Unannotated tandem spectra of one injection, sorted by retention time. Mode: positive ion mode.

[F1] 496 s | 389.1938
81.0696 92 | 93.0697 98 | 95.0852 105 | 107.0852 99 | 109.0645 119 | 119.0852 88 | 123.0798 99 | 145.1003 97 | 149.0959 92 | 157.1006 113 | 159.0802 93 | 173.0962 87 | 175.1112 98 | 189.1270 88 | 201.1273 93 | 213.1271 87 | 297.1459 96 | 297.1823 91 | 311.1629 191 | 329.1721 124 | 339.1578 102 | 343.1886 121 | 357.1307 97 | 357.1693 230 | 371.1457 85 | 371.1834 165 | 371.2219 92 | 389.1931 999

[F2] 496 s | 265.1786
95.0852 45 | 107.0852 44 | 109.1008 33 | 119.0851 43 | 121.1007 107 | 123.0799 49 | 131.0848 36 | 135.0802 43 | 145.1004 60 | 149.0957 38 | 159.1163 67 | 163.1113 92 | 173.0956 47 | 173.1315 31 | 177.0903 37 | 177.1265 31 | 187.1110 62 | 187.1472 50 | 191.0695 35 | 191.1060 70 | 205.0849 35 | 205.1219 82 | 205.1580 999 | 219.1374 78 | 233.1169 64 | 247.1317 51 | 247.1683 88 | 265.1777 169

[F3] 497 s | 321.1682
107.0848 195 | 119.0849 186 | 135.0801 159 | 145.1007 167 | 149.0956 147 | 159.1163 200 | 161.0956 148 | 173.0957 181 | 173.1317 152 | 183.1163 149 | 187.1111 171 | 201.0894 200 | 201.1265 244 | 215.1063 192 | 215.1421 186 | 229.0853 229 | 229.1219 235 | 243.1010 262 | 243.1372 314 | 261.1089 183 | 261.1479 274 | 271.1316 260 | 275.1628 207 | 289.1061 303 | 289.1419 428 | 303.1573 402 | 303.1942 232 | 321.1668 999

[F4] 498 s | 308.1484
116.0524 405 | 137.0415 16 | 172.1147 310 | 204.0867 22 | 262.1790 15 | 290.1738 18 | 308.1486 999

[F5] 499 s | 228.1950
79.0541 55 | 81.0698 387 | 83.0854 357 | 85.0645 59 | 91.0540 55 | 93.0696 110 | 95.0852 999 | 97.0644 105 | 97.1008 249 | 105.0694 81 | 107.0853 72 | 109.1008 585 | 111.0802 90 | 111.1165 50 | 119.0851 172 | 121.1007 78 | 123.0801 52 | 123.1164 71 | 133.1006 208 | 135.1163 54 | 137.0958 66 | 147.1160 129 | 149.1322 78 | 151.1478 110 | 175.1475 678 | 193.1580 318 | 211.1684 119 | 228.1955 171

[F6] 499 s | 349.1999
107.0851 278 | 119.0846 268 | 135.0799 227 | 145.1008 204 | 173.0954 206 | 187.1112 209 | 215.1061 228 | 215.1428 219 | 229.1214 223 | 243.1376 214 | 253.1576 223 | 257.1175 251 | 257.1517 285 | 271.1319 310 | 271.1682 357 | 275.1632 224 | 289.1420 310 | 289.1792 281 | 299.1261 214 | 299.1625 472 | 303.1577 211 | 303.1936 262 | 313.1781 236 | 317.1375 351 | 317.1682 400 | 331.1523 294 | 331.1890 585 | 349.1986 999

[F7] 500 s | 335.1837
95.0852 260 | 107.0852 200 | 119.0851 224 | 121.1008 219 | 133.1005 229 | 135.0800 212 | 159.1160 311 | 173.0959 216 | 175.1112 247 | 187.1102 264 | 201.1265 214 | 215.1058 221 | 215.1420 237 | 229.1579 207 | 243.1369 323 | 257.1526 427 | 261.1489 246 | 275.1273 260 | 275.1624 372 | 285.1472 297 | 289.1783 298 | 299.1628 262 | 299.1996 274 | 303.1212 225 | 303.1577 540 | 317.1726 453 | 317.2102 296 | 335.1825 999

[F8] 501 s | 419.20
81.0698 68 | 95.0852 147 | 107.0851 148 | 109.1007 72 | 119.0848 160 | 121.1007 159 | 123.0799 70 | 133.1006 125 | 135.0800 72 | 143.0846 74 | 145.1007 142 | 159.1160 71 | 161.0957 64 | 163.0751 70 | 163.1110 64 | 165.0908 116 | 171.1164 65 | 173.0960 65 | 175.1119 63 | 185.0954 71 | 187.1105 63 | 341.1732 138 | 341.2093 69 | 383.2191 129 | 387.1773 183 | 401.1912 135 | 401.2341 111 | 419.2045 999

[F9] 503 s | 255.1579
93.0696 30 | 95.0852 73 | 107.0851 35 | 109.1008 173 | 111.0799 33 | 125.0956 49 | 135.0798 46 | 135.1163 33 | 137.0956 64 | 139.0748 147 | 149.1320 122 | 151.1476 121 | 153.0904 58 | 167.1424 86 | 177.1267 31 | 191.1423 40 | 193.1580 38 | 195.1372 999 | 255.1581 100

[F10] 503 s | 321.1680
107.0853 172 | 119.0849 223 | 133.1003 221 | 145.1009 192 | 159.1163 181 | 161.0957 150 | 183.1165 165 | 187.1111 282 | 191.1064 159 | 197.1317 150 | 201.0900 151 | 201.1265 275 | 215.1066 182 | 215.1420 232 | 229.0848 165 | 229.1216 326 | 243.1372 360 | 247.1329 243 | 261.1104 215 | 261.1478 310 | 271.1323 241 | 275.1625 207 | 285.1830 158 | 289.1056 228 | 289.1421 385 | 303.1573 375 | 303.1936 292 | 321.1671 999

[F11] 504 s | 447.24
107.0853 438 | 109.0644 813 | 119.0851 860 | 121.0647 672 | 121.1005 722 | 123.0801 999 | 133.1006 415 | 135.0799 772 | 139.0747 456 | 145.1008 400 | 147.0798 378 | 149.0956 350 | 151.0742 404 | 153.0907 349 | 157.1010 425 | 159.0806 364 | 161.0949 404 | 187.1107 440 | 189.1267 360 | 191.1052 338 | 201.1267 365 | 217.0858 317 | 351.1951 376 | 369.2052 398 | 411.2163 452 | 415.1670 371 | 415.2134 323 | 429.2246 916

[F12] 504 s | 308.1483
116.0524 390 | 145.1010 12 | 171.1160 14 | 172.1148 316 | 173.0964 13 | 213.0906 14 | 231.1019 37 | 231.1375 12 | 245.1182 26 | 245.1537 25 | 259.0960 12 | 273.1477 45 | 276.1623 12 | 290.1777 15 | 291.1252 16 | 291.1590 70 | 308.1499 999

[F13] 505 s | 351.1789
107.0852 303 | 119.0854 345 | 121.1006 275 | 149.0956 272 | 159.1165 286 | 161.0957 289 | 161.1319 265 | 171.1163 268 | 189.1264 255 | 199.1113 282 | 203.1061 269 | 203.1423 388 | 213.1266 277 | 217.1215 386 | 227.1420 340 | 231.1373 478 | 241.1213 356 | 245.1524 376 | 255.1372 273 | 259.1322 367 | 273.1473 453 | 291.1576 326 | 301.1418 320 | 315.1935 274 | 319.1519 434 | 333.1716 408 | 333.1978 392 | 351.1777 999

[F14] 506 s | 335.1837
95.0853 153 | 157.1008 156 | 159.1165 165 | 173.0955 198 | 173.1314 157 | 183.1163 221 | 187.1111 159 | 197.1317 151 | 201.0901 177 | 201.1266 160 | 211.1470 158 | 215.1067 245 | 215.1423 162 | 217.1215 166 | 239.1418 165 | 243.1004 171 | 243.1371 269 | 257.1163 204 | 257.1519 456 | 261.1482 170 | 275.1263 431 | 275.1629 300 | 285.1473 284 | 289.1793 218 | 303.1208 336 | 303.1569 572 | 317.1734 437 | 335.1830 999

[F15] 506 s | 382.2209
81.0697 301 | 107.0849 217 | 119.0851 234 | 123.0800 201 | 135.0797 223 | 241.1585 205 | 245.1526 208 | 255.1371 198 | 259.1311 222 | 259.1683 203 | 269.1528 308 | 273.1472 221 | 287.1630 463 | 291.1566 197 | 297.1461 222 | 301.1416 200 | 301.1785 397 | 305.1367 199 | 305.1725 354 | 315.1572 520 | 319.1888 453 | 329.1729 376 | 333.1314 228 | 333.1684 587 | 347.1840 999 | 347.2211 256 | 365.1938 697 | 382.2189 298

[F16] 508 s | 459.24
93.0698 103 | 95.0488 118 | 95.0853 142 | 97.0644 136 | 107.0851 252 | 109.0643 158 | 119.0852 160 | 121.1008 149 | 123.0800 140 | 135.0796 262 | 137.0591 108 | 137.0952 247 | 139.0749 112 | 149.0953 121 | 159.1161 110 | 161.0955 141 | 163.0751 139 | 173.1319 105 | 175.1113 115 | 177.0897 105 | 187.1108 108 | 203.1057 105 | 269.1508 117 | 363.1936 104 | 423.2073 116 | 427.2111 103 | 441.2236 120 | 459.2433 999

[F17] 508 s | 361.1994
93.0696 103 | 105.0696 139 | 107.0854 109 | 119.0849 112 | 123.0802 98 | 133.1008 122 | 145.1007 98 | 159.1161 103 | 161.0954 107 | 173.0955 107 | 199.1107 114 | 203.1053 134 | 241.1215 104 | 255.1366 111 | 269.1523 128 | 283.1313 208 | 283.1678 217 | 287.1639 102 | 301.1428 139 | 301.1783 148 | 311.1627 128 | 315.1934 104 | 325.1789 105 | 329.1360 191 | 329.1738 251 | 343.1526 114 | 343.1890 287 | 361.1988 999

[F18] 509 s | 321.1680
81.0696 179 | 107.0850 199 | 119.0848 201 | 121.1006 178 | 123.0798 201 | 133.1003 235 | 167.0697 174 | 173.0961 270 | 187.1107 251 | 201.0904 184 | 201.1266 254 | 205.0849 217 | 215.1430 230 | 225.1265 188 | 229.1215 321 | 243.1372 433 | 247.0948 171 | 247.1319 206 | 261.1121 354 | 261.1474 421 | 271.1311 208 | 275.1630 333 | 285.1475 206 | 289.1049 278 | 289.1417 543 | 303.1573 531 | 303.1935 358 | 321.1667 999

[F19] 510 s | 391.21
105.0693 152 | 107.0852 210 | 119.0850 91 | 121.1010 94 | 123.0798 195 | 135.0801 199 | 145.1004 191 | 149.0229 836 | 173.0952 165 | 175.1111 91 | 177.0903 91 | 197.1318 136 | 225.1264 177 | 271.1314 154 | 271.1683 92 | 281.1157 92 | 295.1674 170 | 299.1622 154 | 313.1785 204 | 331.1908 93 | 341.1383 133 | 341.1739 216 | 355.1884 155 | 355.2265 133 | 359.1830 312 | 373.1987 331 | 373.2381 127 | 391.2087 999

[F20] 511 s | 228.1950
79.0542 66 | 81.0697 254 | 83.0853 83 | 91.0540 52 | 93.0695 72 | 95.0852 371 | 97.0644 54 | 97.1008 28 | 99.0802 20 | 100.0754 22 | 105.0695 81 | 107.0851 36 | 109.1007 87 | 111.0799 32 | 119.0850 118 | 121.1007 35 | 133.1006 125 | 135.1164 58 | 137.1319 26 | 149.1322 20 | 161.1319 197 | 175.1475 41 | 178.1583 60 | 179.1424 67 | 193.1584 20 | 196.1687 240 | 211.1685 148 | 228.1950 999

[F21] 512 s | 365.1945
95.0852 336 | 107.0851 318 | 109.1008 263 | 119.0850 247 | 121.1006 239 | 123.0798 228 | 131.0849 245 | 133.1003 218 | 135.0800 214 | 147.0796 219 | 157.1004 239 | 159.1163 241 | 171.1163 259 | 173.0955 280 | 203.1063 258 | 231.1371 216 | 245.1528 211 | 255.1374 301 | 269.1521 285 | 273.1465 279 | 287.1620 385 | 305.1733 309 | 315.1576 408 | 319.1885 294 | 329.1726 303 | 333.1680 543 | 347.1844 472 | 365.1977 999

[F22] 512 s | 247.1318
131.0847 31 | 145.1005 61 | 159.0796 61 | 159.1159 48 | 169.1005 616 | 171.0798 114 | 173.0954 78 | 173.1315 67 | 183.1161 250 | 187.0752 58 | 187.1109 182 | 187.1471 47 | 189.0899 43 | 193.1007 60 | 196.0876 33 | 201.1264 69 | 205.1218 32 | 211.1109 999 | 215.1063 39 | 229.1214 326 | 229.1582 31 | 247.1317 968

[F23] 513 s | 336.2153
95.0852 74 | 107.0852 57 | 119.0852 122 | 135.0798 95 | 162.0906 146 | 164.1066 53 | 173.1321 57 | 191.1420 83 | 197.1316 47 | 199.1482 51 | 215.1424 203 | 225.1634 48 | 241.1211 47 | 241.1575 54 | 243.1375 101 | 243.1732 176 | 244.1690 54 | 258.1843 53 | 268.1681 202 | 286.1788 999 | 287.1264 51 | 301.1419 49 | 301.1782 93 | 304.1892 511 | 318.2099 123 | 319.1521 55 | 319.1892 85 | 336.2192 168

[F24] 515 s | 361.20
95.0852 147 | 123.0801 124 | 133.1007 127 | 135.0798 125 | 229.1209 110 | 241.1217 121 | 241.1576 99 | 255.1004 107 | 255.1374 128 | 265.1582 109 | 269.1165 144 | 269.1527 143 | 283.1315 184 | 283.1671 202 | 287.1255 118 | 287.1627 133 | 297.1483 113 | 301.1424 166 | 301.1784 153 | 311.1254 132 | 311.1624 172 | 315.1570 145 | 325.1780 120 | 329.1357 193 | 329.1733 216 | 343.1523 156 | 343.1888 298 | 361.1989 999

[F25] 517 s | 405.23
93.0695 122 | 95.0852 211 | 99.0802 117 | 107.0852 213 | 109.0641 118 | 119.0852 242 | 133.1005 121 | 135.0799 246 | 149.0952 189 | 161.0952 120 | 171.1165 210 | 173.0959 115 | 175.1107 199 | 177.0901 179 | 201.0900 224 | 267.1371 215 | 309.1830 227 | 327.1572 219 | 327.1945 264 | 345.1665 184 | 355.1513 181 | 355.1891 211 | 359.2208 220 | 373.1627 222 | 373.1987 298 | 387.1766 280 | 387.2181 344 | 405.2342 999

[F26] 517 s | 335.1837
95.0851 164 | 97.0280 301 | 121.1006 155 | 133.1007 127 | 135.0796 147 | 149.0589 129 | 171.1165 130 | 173.0953 149 | 177.0903 132 | 197.1321 139 | 205.1211 131 | 215.1067 161 | 215.1422 140 | 229.1213 145 | 233.1163 456 | 243.1372 155 | 257.1527 302 | 275.1261 150 | 275.1629 247 | 285.1472 183 | 289.1784 136 | 299.1624 127 | 299.1982 126 | 303.1217 150 | 303.1570 362 | 317.1732 280 | 317.2094 136 | 335.1826 999

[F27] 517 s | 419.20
81.0699 149 | 93.0696 151 | 95.0489 146 | 95.0852 167 | 99.0437 89 | 107.0853 211 | 109.0645 84 | 119.0852 148 | 121.0644 138 | 121.1009 86 | 135.0797 86 | 139.0749 78 | 147.1164 86 | 149.0960 150 | 157.1010 79 | 159.1168 169 | 161.0960 79 | 173.0959 160 | 177.0903 83 | 187.1107 164 | 189.1269 138 | 341.1734 209 | 359.1839 81 | 369.1680 146 | 387.1784 241 | 401.1910 155 | 401.2330 183 | 419.2028 999

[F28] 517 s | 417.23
93.0695 151 | 95.0853 125 | 107.0850 253 | 109.0642 143 | 119.0851 310 | 121.1007 242 | 123.0799 138 | 133.1010 113 | 135.0796 126 | 137.0595 120 | 145.1007 115 | 147.1160 109 | 159.1165 254 | 161.0952 122 | 173.0960 110 | 173.1313 119 | 311.1608 209 | 311.1958 113 | 321.1827 212 | 339.1937 282 | 353.2091 111 | 357.2043 135 | 371.2192 117 | 385.1607 128 | 385.2018 111 | 399.1730 129 | 399.2142 333 | 417.2362 999

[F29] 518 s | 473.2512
93.0693 202 | 95.0847 328 | 107.0851 190 | 109.0644 202 | 109.1009 225 | 119.0853 245 | 121.1007 392 | 123.0801 385 | 131.0852 153 | 133.1006 401 | 135.0800 420 | 135.1159 181 | 145.1008 222 | 149.0958 158 | 159.1173 232 | 161.0950 201 | 163.0747 150 | 165.0910 147 | 171.1169 176 | 173.0962 145 | 175.1112 145 | 189.0897 165 | 191.1060 175 | 197.1308 154 | 229.1213 138 | 281.1518 167 | 455.2405 221 | 473.2551 999

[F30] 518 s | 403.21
81.0698 68 | 109.0643 135 | 119.0851 69 | 131.0855 70 | 133.1009 61 | 135.0799 58 | 149.0960 79 | 157.1010 62 | 159.0797 80 | 159.1166 67 | 165.0895 59 | 171.1165 56 | 173.0956 60 | 175.1115 142 | 179.1054 56 | 209.1321 68 | 227.1429 62 | 311.1621 70 | 325.1420 68 | 325.1794 125 | 343.1888 164 | 353.1723 73 | 357.2063 130 | 367.2269 55 | 371.1461 129 | 371.1833 167 | 385.1996 147 | 403.2084 999

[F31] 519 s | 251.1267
81.0698 39 | 95.0852 41 | 107.0852 48 | 119.0853 45 | 121.0643 41 | 121.1008 67 | 131.0848 94 | 133.1004 47 | 135.0798 60 | 145.1005 83 | 149.0956 99 | 159.0798 469 | 159.1165 56 | 163.0748 40 | 163.1107 72 | 173.0952 118 | 173.1316 70 | 177.0903 999 | 177.1244 46 | 191.1058 198 | 191.1421 107 | 201.0901 105 | 205.1577 76 | 209.1162 268 | 219.1011 137 | 219.1365 101 | 233.1527 208 | 251.1266 134

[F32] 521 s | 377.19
81.0696 129 | 93.0693 112 | 107.0849 122 | 119.0849 152 | 121.1007 165 | 133.1004 185 | 135.0800 129 | 149.0954 117 | 173.0956 119 | 174.1270 258 | 187.1111 141 | 211.1107 118 | 213.1258 116 | 229.1219 145 | 257.1534 145 | 267.1368 127 | 271.1683 113 | 281.1509 124 | 285.1464 163 | 299.1617 259 | 299.1978 116 | 317.1732 163 | 327.1569 190 | 345.1684 213 | 345.2046 129 | 359.1830 169 | 359.2228 243 | 377.1919 999

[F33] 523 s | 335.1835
81.0697 143 | 93.0695 143 | 95.0851 173 | 107.0852 169 | 109.0643 142 | 109.1008 144 | 119.0851 190 | 121.1006 184 | 135.0798 147 | 137.0955 146 | 145.1007 178 | 159.1164 156 | 173.0955 207 | 187.1109 160 | 201.0895 157 | 215.1057 170 | 229.1213 202 | 239.1418 165 | 243.0997 166 | 243.1368 193 | 257.1523 298 | 275.1261 150 | 275.1629 209 | 285.1469 251 | 303.1571 439 | 317.1727 392 | 317.2094 257 | 335.1823 999

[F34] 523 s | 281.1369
93.0695 53 | 107.0850 45 | 155.0697 48 | 159.0798 45 | 161.0591 117 | 161.1321 48 | 163.0747 148 | 171.1165 48 | 175.1107 43 | 175.1475 59 | 177.0903 50 | 179.0694 118 | 189.0540 58 | 189.1264 75 | 199.1105 58 | 201.1266 43 | 203.1422 45 | 207.0641 91 | 217.1216 370 | 219.1372 999 | 225.0747 52 | 231.1372 44 | 235.1321 78 | 235.1682 68 | 245.1162 81 | 249.1475 52 | 263.1267 345 | 281.1372 176

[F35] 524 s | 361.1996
93.0696 124 | 95.0852 177 | 107.0853 74 | 123.0798 128 | 135.0799 134 | 161.0961 72 | 189.0908 117 | 199.1109 126 | 223.1113 135 | 241.1209 129 | 255.1365 71 | 265.1577 72 | 269.1149 130 | 269.1512 125 | 283.1318 142 | 283.1674 228 | 301.1413 175 | 301.1785 160 | 311.1258 119 | 311.1620 158 | 315.1587 75 | 329.1025 80 | 329.1367 175 | 329.1734 226 | 343.1517 183 | 343.1889 244 | 343.2253 97 | 361.1985 999

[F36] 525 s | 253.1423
93.0696 141 | 105.0692 46 | 107.0851 84 | 109.0643 47 | 119.0851 68 | 121.1007 57 | 133.1008 100 | 137.0591 49 | 147.1163 68 | 151.0749 100 | 155.0695 108 | 161.0590 184 | 167.0700 104 | 174.1273 121 | 175.1108 101 | 179.0696 478 | 179.1048 51 | 189.1266 131 | 193.0850 47 | 193.1216 115 | 197.0799 87 | 207.1373 112 | 217.1217 207 | 217.1572 87 | 221.1166 110 | 235.1320 999 | 235.1660 82 | 253.1423 624

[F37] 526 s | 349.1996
93.0700 128 | 95.0853 140 | 107.0854 183 | 109.0646 122 | 119.0855 159 | 121.1005 246 | 145.1010 155 | 157.1008 131 | 173.0958 136 | 187.1118 174 | 215.1066 134 | 229.1215 220 | 229.1589 122 | 243.1380 165 | 243.1744 125 | 257.1168 196 | 257.1537 196 | 271.1326 182 | 271.1688 307 | 275.1635 153 | 289.1424 174 | 289.1790 189 | 299.1631 257 | 303.1942 136 | 317.1367 160 | 317.1723 323 | 331.1897 368 | 349.1988 999

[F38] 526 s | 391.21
95.0854 145 | 97.0645 131 | 109.0643 129 | 119.0849 167 | 121.1007 176 | 133.1006 134 | 135.0798 145 | 149.0229 584 | 161.0951 132 | 171.1159 145 | 173.0959 127 | 201.0901 79 | 271.1317 77 | 271.1680 77 | 281.1518 79 | 295.1682 146 | 299.1252 131 | 299.1625 168 | 313.1781 221 | 331.1871 116 | 341.1734 142 | 345.2061 131 | 359.1465 117 | 359.1848 334 | 373.1612 119 | 373.1994 186 | 373.2390 101 | 391.2084 999

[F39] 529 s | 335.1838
95.0853 181 | 107.0852 192 | 133.1008 204 | 157.1003 168 | 159.1162 210 | 161.0957 198 | 173.0955 210 | 187.1118 263 | 191.1061 164 | 201.0897 240 | 201.1270 182 | 211.1483 175 | 215.1065 164 | 215.1422 210 | 229.1214 200 | 243.1369 210 | 257.1525 434 | 261.1471 172 | 275.0907 176 | 275.1274 177 | 275.1634 352 | 285.1469 259 | 303.0853 211 | 303.1207 216 | 303.1576 619 | 317.1728 381 | 317.2094 325 | 335.1823 999

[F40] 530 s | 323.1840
107.0850 292 | 119.0851 302 | 121.1007 275 | 123.0798 241 | 133.1006 476 | 145.1007 289 | 159.1161 300 | 161.0960 422 | 171.1159 339 | 175.1110 245 | 185.1310 398 | 189.0904 233 | 203.1054 344 | 203.1425 299 | 213.1267 373 | 217.1215 257 | 227.1418 308 | 231.1364 576 | 245.1524 518 | 249.1477 304 | 259.1322 235 | 259.1664 234 | 263.1630 353 | 273.1468 522 | 291.1210 403 | 291.1574 976 | 305.1730 402 | 323.1826 999

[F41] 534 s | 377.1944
95.0851 168 | 107.0851 171 | 115.0750 173 | 119.0850 130 | 121.1009 165 | 123.0803 132 | 145.1011 130 | 149.0961 120 | 157.1011 120 | 161.0956 150 | 173.0958 111 | 173.1325 111 | 243.1366 107 | 257.1542 121 | 275.1631 149 | 281.1530 145 | 285.1470 235 | 299.1626 260 | 299.1968 86 | 317.1734 184 | 327.1563 155 | 327.1949 162 | 345.1313 101 | 345.1686 220 | 345.2053 101 | 359.1846 253 | 359.2207 179 | 377.1921 999

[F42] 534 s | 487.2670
93.0697 567 | 107.0854 613 | 109.0644 478 | 109.1007 471 | 119.0850 406 | 121.0645 415 | 121.1006 634 | 133.1003 416 | 139.0750 429 | 145.1012 400 | 147.1169 422 | 149.0963 453 | 159.0798 565 | 159.1161 473 | 161.0584 392 | 161.0955 999 | 165.0909 466 | 171.1161 407 | 173.0954 398 | 175.0747 403 | 175.1104 443 | 177.0900 403 | 189.1270 426 | 191.1064 382 | 193.0860 355 | 197.1310 480 | 205.1222 369 | 217.1212 449

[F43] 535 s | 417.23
83.0491 93 | 95.0850 120 | 105.0691 92 | 107.0849 244 | 109.0645 120 | 119.0851 203 | 123.0800 98 | 133.1005 101 | 135.0797 112 | 151.0744 112 | 157.1012 111 | 159.1165 115 | 161.0954 104 | 163.1112 112 | 173.1319 112 | 175.1105 98 | 177.0904 116 | 191.1056 105 | 211.1108 98 | 325.1774 95 | 357.1680 92 | 367.1884 101 | 381.2423 129 | 385.1597 97 | 385.2007 277 | 399.2143 107 | 399.2557 94 | 417.2332 999

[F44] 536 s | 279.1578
95.0853 170 | 109.1008 134 | 119.0853 158 | 121.1004 115 | 135.0798 125 | 145.1007 185 | 149.0236 155 | 159.0798 152 | 159.1162 285 | 163.0748 158 | 163.1111 128 | 167.0332 142 | 173.1319 266 | 187.1113 279 | 191.0695 113 | 201.1266 578 | 205.0846 140 | 205.1216 999 | 219.1017 200 | 219.1372 440 | 223.0957 373 | 229.1216 164 | 233.1528 219 | 247.0960 178 | 247.1320 466 | 261.1473 209 | 261.1837 248 | 279.1579 492

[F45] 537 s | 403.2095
95.0852 102 | 107.0849 125 | 109.0644 52 | 119.0851 62 | 121.0642 58 | 125.0594 98 | 127.0747 54 | 133.1005 65 | 135.0801 58 | 145.1009 57 | 147.1162 65 | 149.0959 59 | 157.1003 57 | 161.0957 112 | 175.1477 60 | 187.1105 55 | 199.1108 54 | 201.0912 59 | 325.1789 132 | 343.1526 52 | 343.1913 61 | 367.1871 56 | 367.2272 55 | 371.1433 55 | 371.1832 442 | 385.1995 119 | 385.2366 114 | 403.2100 999

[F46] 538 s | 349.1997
95.0852 191 | 107.0849 137 | 119.0851 140 | 121.1008 149 | 135.0798 145 | 149.0953 156 | 157.1007 153 | 171.1162 160 | 187.1111 132 | 201.1264 134 | 215.1058 176 | 243.1371 144 | 253.1585 166 | 257.1157 166 | 257.1528 171 | 271.1321 144 | 271.1687 219 | 275.1627 168 | 289.1416 179 | 289.1780 170 | 299.1264 163 | 299.1629 250 | 303.1940 166 | 317.1367 164 | 317.1723 405 | 331.1521 161 | 331.1889 361 | 349.1982 999

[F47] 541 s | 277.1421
139.0747 158 | 157.1002 133 | 161.0957 107 | 165.0906 316 | 171.1165 167 | 171.1371 103 | 175.0738 129 | 175.1108 142 | 185.1312 145 | 189.0903 342 | 189.1264 220 | 199.1115 174 | 203.1060 338 | 203.1424 115 | 213.1266 125 | 215.1060 217 | 217.0863 136 | 217.1214 478 | 217.1582 99 | 221.0793 130 | 226.0979 107 | 231.1371 999 | 241.1216 332 | 245.1164 118 | 245.1523 125 | 259.1317 884 | 259.1676 142 | 277.1418 817

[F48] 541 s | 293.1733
83.0489 170 | 95.0851 269 | 107.0851 192 | 121.1007 146 | 133.1008 186 | 145.1006 216 | 149.0955 173 | 159.1165 194 | 163.0747 201 | 173.0956 232 | 173.1319 253 | 187.1107 168 | 187.1466 238 | 191.1059 156 | 201.1266 181 | 205.1587 146 | 215.1057 180 | 215.1423 599 | 219.1012 152 | 219.1376 176 | 233.1177 227 | 233.1528 999 | 243.1373 266 | 261.1111 155 | 261.1474 566 | 275.1629 413 | 279.1585 216 | 293.1729 390

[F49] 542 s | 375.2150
95.0852 173 | 99.0799 82 | 119.0850 164 | 121.0643 87 | 121.1006 91 | 133.1011 166 | 137.0958 81 | 149.0956 84 | 159.1163 138 | 169.1002 81 | 173.1318 79 | 199.1114 166 | 201.1258 80 | 217.1219 159 | 283.1310 172 | 283.1678 165 | 297.1467 173 | 297.1836 222 | 315.1564 183 | 315.1929 168 | 325.1415 153 | 325.1793 209 | 329.2095 80 | 343.1516 199 | 343.1897 738 | 357.1668 161 | 357.2047 365 | 375.2146 999

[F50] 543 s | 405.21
119.0852 13 | 121.1002 12 | 327.1591 10 | 327.1941 13 | 339.1852 44 | 353.1999 54 | 354.2077 320 | 369.2322 183 | 373.2003 18 | 386.1974 29 | 387.2146 19 | 405.2083 999

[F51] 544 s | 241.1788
79.0540 159 | 81.0697 462 | 83.0853 329 | 85.0645 69 | 91.0539 187 | 93.0696 297 | 95.0851 522 | 97.0645 362 | 97.1008 164 | 105.0694 249 | 107.0851 480 | 109.1006 179 | 111.0801 147 | 119.0851 104 | 121.1007 587 | 123.0797 99 | 125.0957 130 | 131.0850 328 | 135.1161 159 | 145.1006 300 | 147.1162 699 | 163.1474 444 | 173.1318 162 | 181.1581 138 | 187.1472 727 | 205.1580 195 | 223.1684 999 | 241.1785 140

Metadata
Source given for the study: environmental samples
Mass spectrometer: Q Exactive
Study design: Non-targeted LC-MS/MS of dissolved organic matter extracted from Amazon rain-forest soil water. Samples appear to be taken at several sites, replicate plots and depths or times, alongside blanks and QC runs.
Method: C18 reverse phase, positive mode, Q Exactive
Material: soil dissolved organic matter
Extract: solid phase extraction (PPL), methanol
Data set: Soil DOM
Repository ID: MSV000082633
